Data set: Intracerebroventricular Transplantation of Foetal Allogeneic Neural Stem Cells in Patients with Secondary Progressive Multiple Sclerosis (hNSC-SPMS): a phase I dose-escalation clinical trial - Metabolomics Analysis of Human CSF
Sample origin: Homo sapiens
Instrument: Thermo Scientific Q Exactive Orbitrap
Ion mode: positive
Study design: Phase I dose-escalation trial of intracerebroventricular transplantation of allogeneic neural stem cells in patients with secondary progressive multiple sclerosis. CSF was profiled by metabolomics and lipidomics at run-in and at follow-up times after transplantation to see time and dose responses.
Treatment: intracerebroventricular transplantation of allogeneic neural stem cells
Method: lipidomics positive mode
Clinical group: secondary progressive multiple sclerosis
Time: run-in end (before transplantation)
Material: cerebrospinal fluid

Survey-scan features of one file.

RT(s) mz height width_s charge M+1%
115 324.074 8.4e5 7 1 24
115 267.090 8.1e5 13 - -
115 269.069 8.1e5 12 - -
115 357.140 7.6e5 10 1 25
115 284.121 7.3e5 12 - -
115 359.119 7.1e5 9 1 26
115 193.071 6.8e5 7 - -
115 289.059 6.4e5 12 - -
115 228.021 6.2e5 12 - -
115 285.117 6.1e5 12 - -
115 302.057 5.1e5 9 - -
115 285.009 4.9e5 13 - -
115 192.091 4.5e5 7 - -
115 249.057 4.5e5 11 - -
115 179.877 4.2e5 7 - -
115 267.034 3.8e5 7 - -
115 489.106 3.5e5 10 1 29
115 210.991 3.4e5 7 - -
115 284.029 3.3e5 7 - -
115 343.089 3.2e5 10 - -
116 237.079 1.5e6 11 - -
116 499.128 2.9e5 5 - -
117 352.321 1.0e6 9 1 27
117 704.190 5.9e5 5 1 68
117 373.080 5.5e5 7 - -
117 745.218 4.2e5 5 1 63
117 410.374 3.5e5 9 1 27
119 480.157 3.9e7 9 1 42
119 505.177 6.8e6 5 1 38
119 415.036 3.4e6 6 1 34
119 507.095 1.2e6 5 1 31
119 359.028 1.1e6 6 1 23
119 431.068 1.0e6 9 1 32
119 523.185 9.7e5 10 1 36
119 447.100 9.1e5 5 1 34
119 484.152 8.0e5 9 - -
119 489.146 7.9e5 10 1 36
119 545.120 7.8e5 5 1 52
119 341.017 7.1e5 9 1 28
119 486.145 6.3e5 4 1 47
119 547.224 6.2e5 4 1 41
119 433.138 4.5e5 6 1 32
119 391.090 4.5e5 6 1 31
119 487.166 4.4e5 4 - -
119 475.094 3.3e5 6 1 33
120 403.127 1.3e6 6 1 32
120 280.263 1.1e6 7 1 17
120 420.153 3.2e5 6 - -
120 449.079 3.0e5 12 1 42
121 690.140 1.3e6 5 1 64
121 425.109 3.1e5 5 - -
124 628.194 1.6e8 5 1 59
124 669.220 1.7e7 5 1 59
124 611.168 6.6e6 5 1 55
124 633.149 5.6e6 5 1 59
124 593.157 4.3e6 5 1 57
124 241.074 3.2e6 7 - -
124 649.123 1.6e6 5 1 64
124 656.225 1.3e6 5 1 51
124 577.126 6.7e5 5 - -
124 310.310 6.0e5 6 - -
124 642.209 3.9e5 6 - -
124 242.073 3.8e5 7 - -
125 558.135 1.4e6 6 - -
125 381.297 9.4e5 5 - -
125 341.305 4.5e5 5 - -
125 359.315 3.4e5 6 - -
129 654.331 1.4e6 5 1 37
129 637.304 1.3e6 5 1 36
129 256.263 9.7e5 16 1 17
129 614.143 8.5e5 9 1 60
129 149.023 8.3e5 4 - -
129 336.326 7.5e5 7 1 23
129 354.336 5.5e5 12 1 23
129 609.217 4.9e5 5 - -
129 695.357 4.1e5 6 1 42
129 819.236 3.3e5 7 1 69
129 778.210 3.0e5 5 1 71
130 371.101 2.7e8 7 1 35
130 554.176 2.0e8 7 1 52
130 537.149 4.4e7 7 1 47
130 519.139 2.3e7 7 1 44
130 595.202 1.2e7 10 1 49
130 568.191 1.1e7 5 1 47
130 559.131 1.0e7 11 1 47
130 415.127 5.2e6 15 1 29
130 315.093 4.8e6 7 - -
130 375.094 2.9e6 7 1 18
130 503.107 2.6e6 7 1 45
130 575.105 2.4e6 10 1 42
130 582.207 2.1e6 11 1 48
130 224.067 1.3e6 12 - -
130 316.092 9.4e5 7 - -
130 317.089 6.2e5 9 - -
130 147.066 6.0e5 15 - -
130 359.063 5.7e5 6 - -
130 412.389 4.3e5 9 1 22
130 536.166 3.2e5 9 - -
130 281.043 3.1e5 14 - -
130 581.115 3.0e5 14 1 44
131 376.318 9.6e5 5 1 21
132 353.266 1.1e7 5 1 22
132 282.279 5.6e6 7 1 20
132 313.273 3.2e6 6 1 22
132 331.284 1.9e6 7 1 22
132 635.128 1.8e6 4 - -
132 523.097 1.2e6 11 1 44
132 618.101 8.3e5 6 1 58
132 413.275 8.0e5 7 1 37
132 683.543 5.8e5 5 1 33
132 583.154 4.6e5 6 1 57
132 579.103 4.0e5 9 1 47
132 429.252 3.3e5 9 1 32
135 702.213 3.5e7 5 1 66
135 743.239 6.9e6 5 1 66
135 708.169 6.5e5 5 - -
135 685.187 3.3e5 4 - -
135 708.208 3.2e5 4 - -
136 505.086 3.4e5 34 - -
136 693.137 3.0e5 12 1 64
137 446.120 1.1e7 11 - -
137 494.173 7.3e6 5 1 42
137 338.341 3.2e6 7 1 23
137 477.146 3.1e6 5 1 37
137 237.079 1.8e6 7 - -
137 540.124 9.4e5 9 1 51
137 373.081 6.2e5 9 1 28
137 499.128 6.0e5 5 1 39
137 449.115 5.2e5 10 1 32
140 463.130 3.7e7 6 1 42
140 480.157 3.5e7 6 1 42
140 429.088 7.5e6 11 1 34
140 485.112 6.1e6 6 1 39
140 415.036 3.5e6 7 1 35
140 359.028 1.2e6 9 - -
140 547.224 1.0e6 6 1 42
140 501.086 1.0e6 5 1 37
140 507.095 9.7e5 6 1 42
140 447.099 8.9e5 9 1 33
140 489.146 8.6e5 10 1 35
140 484.151 8.0e5 6 - -
140 467.124 7.4e5 6 1 23
140 487.167 5.8e5 6 1 33
140 326.965 3.7e5 7 - -
140 546.121 3.4e5 6 - -
140 401.075 3.0e5 7 - -
140 547.118 3.0e5 6 1 37
141 505.177 8.8e6 6 1 44
141 642.209 3.6e6 6 1 56
141 690.140 2.0e6 11 1 55
141 523.188 1.5e6 6 1 38
141 433.138 6.4e5 6 1 35
141 486.146 6.1e5 7 1 49
141 545.120 5.7e5 6 - -
141 341.017 5.5e5 9 - -
141 475.094 5.2e5 7 1 44
141 391.090 4.2e5 6 1 31
142 633.149 7.1e6 6 1 54
142 593.157 5.3e6 7 1 54
142 577.125 7.4e5 7 1 48
142 242.073 4.0e5 6 - -
142 243.071 3.3e5 6 - -
143 628.194 1.8e8 7 1 59
143 669.220 1.7e7 7 1 59
143 611.168 7.7e6 7 1 51
143 389.111 2.5e6 7 1 26
143 649.123 1.6e6 7 1 61
143 656.225 1.1e6 7 1 58
145 776.231 6.2e6 5 1 69
145 817.257 1.8e6 5 1 69
145 284.294 6.4e5 11 1 19
145 781.187 3.1e5 5 1 70
147 381.297 2.4e6 5 1 23
147 310.310 7.8e5 6 1 20
147 341.305 5.5e5 8 1 24
147 359.315 4.2e5 8 - -
147 441.306 3.4e5 6 1 28
150 568.191 1.7e7 6 1 52
150 519.139 5.2e6 8 1 46
150 609.218 1.7e6 5 1 51
150 614.143 1.2e6 8 1 55
150 573.147 5.5e5 5 1 41
150 551.165 4.0e5 6 1 47
151 635.129 1.6e6 6 1 59
151 523.097 1.1e6 6 1 44
151 503.107 7.2e5 9 1 40
151 716.228 6.4e5 6 - -
151 336.326 4.2e5 8 1 24
151 672.198 3.9e5 5 1 64
151 579.105 3.2e5 10 - -
152 630.174 6.9e6 6 1 62
152 391.284 6.2e6 10 1 26
152 149.023 1.5e6 10 1 7
152 595.136 1.4e6 8 1 57
152 850.250 1.4e6 5 1 71
152 413.266 1.3e6 13 1 25
152 279.159 1.0e6 10 1 18
152 891.277 7.1e5 5 1 77
152 583.155 6.0e5 6 1 47
152 449.337 4.3e5 26 1 34
